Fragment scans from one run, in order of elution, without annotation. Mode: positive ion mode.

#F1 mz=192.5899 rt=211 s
113.1042 28
135.0462 100
135.1159 53
146.0411 58
153.0630 21
160.0306 50
166.0946 44
173.0421 60

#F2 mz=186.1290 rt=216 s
93.0371 9
145.1059 6
151.1147 7
162.0085 10
162.9627 6
163.1134 100
163.9417 6
177.0241 5
181.1255 30
186.1320 63

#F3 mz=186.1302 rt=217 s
88.9634 9
89.0327 7
95.0169 15
125.0878 12
127.0954 19
136.9513 12
145.1057 6
163.1149 63
164.1140 16
169.0851 7
181.1266 48
181.9482 11
186.1302 100

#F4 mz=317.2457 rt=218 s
107.0530 29
143.1061 11
187.1121 15
187.8676 20
199.1555 11
200.1295 100
201.1272 19
215.0622 3
234.0053 11
256.1486 8
287.0402 6
297.1504 14
299.0902 14
309.0062 19
315.1435 11

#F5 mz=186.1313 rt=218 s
84.9621 18
112.0469 10
127.0945 22
145.1141 14
152.0246 12
163.0844 14
163.1131 81
164.1191 17
186.1291 100

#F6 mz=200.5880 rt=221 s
99.0940 22
100.1098 28
113.1033 26
127.0790 33
151.0502 24
164.1104 18
168.0879 40
178.0671 26
179.0671 45
184.0315 52
191.1340 19
196.0753 100
197.0826 61

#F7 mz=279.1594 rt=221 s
93.0700 20
100.1133 100
115.0730 23
149.0238 19
187.0277 20
190.0690 23
200.1578 31
206.0433 23
218.0778 21
236.0955 80
242.1799 83
243.1740 47
254.1026 86
262.1703 21
266.1094 31
268.1140 25
272.1121 29
279.1588 97

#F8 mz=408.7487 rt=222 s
100.1121 18
149.0263 18
198.0762 16
242.1719 24
249.1475 21
254.1010 17
255.0667 15
266.1028 29
272.1259 16
279.1563 100
284.1167 22
299.1334 22
302.1268 73
304.1468 45
314.1045 15
316.1455 78
321.1340 16
399.0528 17

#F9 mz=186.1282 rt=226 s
116.9762 6
121.0695 6
127.0936 6
145.1022 25
149.0933 5
161.0972 4
163.0029 8
163.1143 79
164.1182 9
181.0105 9
181.1220 39
181.9537 8
182.1244 6
182.1776 2
186.1304 100

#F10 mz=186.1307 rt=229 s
95.0111 2
107.0514 5
143.0902 6
145.1073 18
146.1056 6
147.0767 4
159.0003 5
163.1147 100
164.1195 12
181.1249 22
182.1303 7
186.1288 27

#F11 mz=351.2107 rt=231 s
141.0908 7
235.1277 8
282.7672 4
305.2180 8
308.8766 15
309.9663 11
310.9275 7
328.1452 10
329.3277 7
333.0220 8
333.2141 12
349.1989 23
351.2133 100

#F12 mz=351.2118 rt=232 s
123.1185 10
135.1148 5
171.1139 5
183.1039 8
193.1675 7
199.1522 6
220.0863 6
221.0688 8
233.0800 7
251.1331 6
267.1558 7
291.1547 12
315.2387 7
347.1136 5
349.1535 4
349.2010 13
349.2326 6
351.2113 100

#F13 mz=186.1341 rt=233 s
75.0262 4
80.9990 7
100.0648 6
111.0419 6
121.0688 3
127.0963 5
130.0884 6
139.0720 3
145.1028 14
161.1066 11
163.1126 100
164.1121 6
181.1259 37
182.1289 7

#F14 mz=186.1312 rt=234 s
77.0062 4
79.0211 3
95.0168 5
99.0639 4
127.0041 4
127.0887 3
135.0801 4
145.1059 10
146.1016 4
159.0187 3
161.0928 3
163.1147 100
164.1131 12
181.0165 4
181.1254 45
181.9513 3
182.1275 5
186.1305 61

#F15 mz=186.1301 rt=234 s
95.0175 4
96.9969 2
115.0581 4
121.0662 6
127.0950 14
145.1021 5
154.0733 5
163.0065 3
163.1136 100
164.1122 4
181.1267 46
186.1314 84

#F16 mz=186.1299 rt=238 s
75.0237 6
97.0488 2
99.0676 4
101.0398 4
107.0507 5
118.9426 3
127.0925 10
145.1012 15
163.0658 4
163.1145 100
164.1187 15
169.0802 4
177.0293 7
179.0170 3
181.1289 31
181.9825 3
182.1297 4
186.1315 96

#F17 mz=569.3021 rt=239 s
139.9512 3
187.1112 2
207.1394 2
209.0778 2
228.1593 47
229.1658 14
296.1458 100
297.1475 11
298.1533 4
299.1530 4
342.1771 4
359.1141 3
419.1634 3
453.9538 3
480.2639 2
567.3881 3

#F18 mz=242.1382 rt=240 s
115.0850 11
142.1228 17
145.1078 20
167.1487 12
170.1139 18
187.0900 11
209.0846 10
213.8999 9
214.1455 38
215.1482 14
217.0436 15
223.1339 10
225.1390 11
242.1355 100

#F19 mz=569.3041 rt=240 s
89.0569 3
126.1031 3
133.1033 3
154.1257 4
172.0978 6
228.1597 49
229.1580 10
241.0218 2
242.1388 3
296.1471 100
297.1496 23
318.2413 3
327.8903 4
347.2080 4
351.1680 3
366.1884 3
385.1818 3
469.9616 4

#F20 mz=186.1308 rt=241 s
77.0055 4
127.0986 4
128.0943 4
145.0985 9
146.1007 7
155.0673 3
159.1167 5
163.1155 100
164.1151 23
166.8632 2
168.1146 3
181.1261 78
182.1225 10
183.1257 3
186.1288 79

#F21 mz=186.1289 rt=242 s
99.0615 9
121.0627 6
127.0949 22
145.1023 7
147.0988 5
161.1057 8
163.1131 100
164.1160 6
170.0786 5
181.1201 28
182.0013 6
182.1265 5
186.1318 58

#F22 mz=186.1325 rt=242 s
79.0201 7
93.0351 5
97.0475 4
99.0620 12
107.0451 4
112.0857 5
117.0695 5
121.0752 3
127.0960 13
145.1052 16
146.1053 5
162.1008 4
163.1150 100
164.1169 18
177.0206 5
181.1241 46
182.1262 7
186.1305 75

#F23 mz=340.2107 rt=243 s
177.0534 8
189.0989 6
221.1545 7
223.1327 7
237.0916 7
240.1645 9
245.1492 7
263.1611 6
268.1502 12
269.1591 9
277.1775 7
280.2042 7
303.1601 7
303.1867 6
314.0643 8
321.2823 7
324.0342 8
340.2101 100

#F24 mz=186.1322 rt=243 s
75.0268 8
127.0970 21
128.0974 4
129.0722 10
145.1025 14
162.0103 10
163.1145 100
164.1225 12
181.1258 34
181.1672 5
186.1288 92

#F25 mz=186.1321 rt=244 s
89.0382 3
95.0172 2
107.0522 2
125.0349 3
127.0947 4
128.0991 3
139.0212 3
141.0927 3
145.0986 6
162.0076 2
163.0806 4
163.1153 100
164.1170 22
167.1513 3
181.1266 27
182.1288 2
186.1305 74

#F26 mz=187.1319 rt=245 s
107.0515 7
127.0934 9
145.1078 19
163.1141 100
164.1163 17
181.1244 21
181.9475 7
187.1352 17

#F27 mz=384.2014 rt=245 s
150.0850 5
178.1239 5
228.1589 78
228.7759 2
229.1215 2
229.1603 10
230.1753 5
296.1367 6
310.1635 100
311.1656 6
316.1470 4
325.1692 4
364.2038 6
382.1937 3
382.2566 7
384.1982 22

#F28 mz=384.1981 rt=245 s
161.0598 3
172.0947 4
217.1183 3
228.1255 4
228.1591 68
229.1618 3
242.0279 4
242.1745 6
245.9059 5
250.1326 7
251.1390 6
268.1599 4
310.1636 100
311.1723 13
325.2213 3
342.0055 4
360.2714 5
382.2589 4

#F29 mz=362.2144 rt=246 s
87.0459 7
103.0465 8
118.1217 14
128.1054 8
129.0571 10
160.1278 6
167.0706 8
186.1498 17
214.1414 77
215.1443 7
228.1580 38
232.1947 6
243.1495 6
246.1719 100
247.1741 14
256.1526 20
275.1698 7
288.1768 7

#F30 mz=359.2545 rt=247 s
100.1114 26
128.1055 57
129.1083 18
164.0743 12
167.0609 11
186.1488 28
201.1099 11
214.1438 100
215.1459 15
233.0386 12
242.1393 62
243.1398 24
278.1840 12
295.0627 11
341.2379 10
342.2494 12
357.1890 11
359.2594 72

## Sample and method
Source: Homo sapiens
Mass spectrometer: maXis
Preparation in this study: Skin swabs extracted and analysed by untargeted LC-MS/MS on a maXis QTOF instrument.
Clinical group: healthy
Material: skin swab
Project: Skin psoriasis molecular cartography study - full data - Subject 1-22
